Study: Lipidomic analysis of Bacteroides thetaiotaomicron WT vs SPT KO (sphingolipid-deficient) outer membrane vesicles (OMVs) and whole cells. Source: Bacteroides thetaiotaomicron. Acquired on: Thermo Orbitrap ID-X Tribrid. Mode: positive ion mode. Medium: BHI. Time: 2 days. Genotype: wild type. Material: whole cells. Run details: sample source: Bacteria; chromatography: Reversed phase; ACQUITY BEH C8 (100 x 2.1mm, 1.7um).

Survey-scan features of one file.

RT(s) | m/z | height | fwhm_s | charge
464 | 1047.684 | 2.6e5 | 5 | -
464 | 1058.675 | 1.9e5 | 5 | -
464 | 740.447 | 1.9e5 | 7 | 2
464 | 1077.147 | 1.8e5 | 3 | -
464 | 661.476 | 1.6e5 | 5 | -
464 | 1409.904 | 1.4e5 | 2 | -
464 | 1072.204 | 1.4e5 | 5 | -
464 | 1395.372 | 1.3e5 | 3 | -
464 | 1069.666 | 1.2e5 | 6 | -
464 | 1083.696 | 1.1e5 | 5 | 2
464 | 1157.718 | 1.0e5 | 2 | -
464 | 1438.430 | 9.9e4 | 4 | -
464 | 1420.395 | 9.6e4 | 4 | -
464 | 1478.883 | 8.9e4 | 7 | -
464 | 552.536 | 2.7e5 | 4 | 1
464 | 1456.902 | 2.2e5 | 4 | -
464 | 560.488 | 2.0e5 | 5 | -
464 | 584.488 | 1.7e5 | 2 | -
464 | 1134.734 | 1.3e5 | 4 | 2
464 | 1474.944 | 1.1e5 | 2 | -
464 | 1156.715 | 7.3e4 | 4 | -
465 | 1440.936 | 4.6e5 | 6 | 1
465 | 817.007 | 2.5e5 | 3 | 2
465 | 1343.934 | 1.9e5 | 2 | 1
465 | 1449.420 | 1.6e5 | 5 | -
465 | 1120.202 | 1.4e5 | 3 | 2
465 | 827.998 | 1.3e5 | 3 | 2
465 | 747.928 | 1.2e5 | 4 | 2
465 | 1145.725 | 1.1e5 | 3 | 2
465 | 1464.454 | 1.0e5 | 2 | -
465 | 1150.667 | 9.7e4 | 4 | -
465 | 1079.654 | 7.7e4 | 3 | -
465 | 1165.200 | 7.6e4 | 2 | -
465 | 525.452 | 7.2e4 | 6 | -
465 | 1139.176 | 7.1e4 | 4 | -
465 | 802.476 | 3.3e5 | 3 | 2
465 | 951.407 | 2.1e5 | 7 | 1
465 | 1131.193 | 1.8e5 | 3 | 2
465 | 757.931 | 1.7e5 | 4 | 1
465 | 813.467 | 1.5e5 | 4 | 2
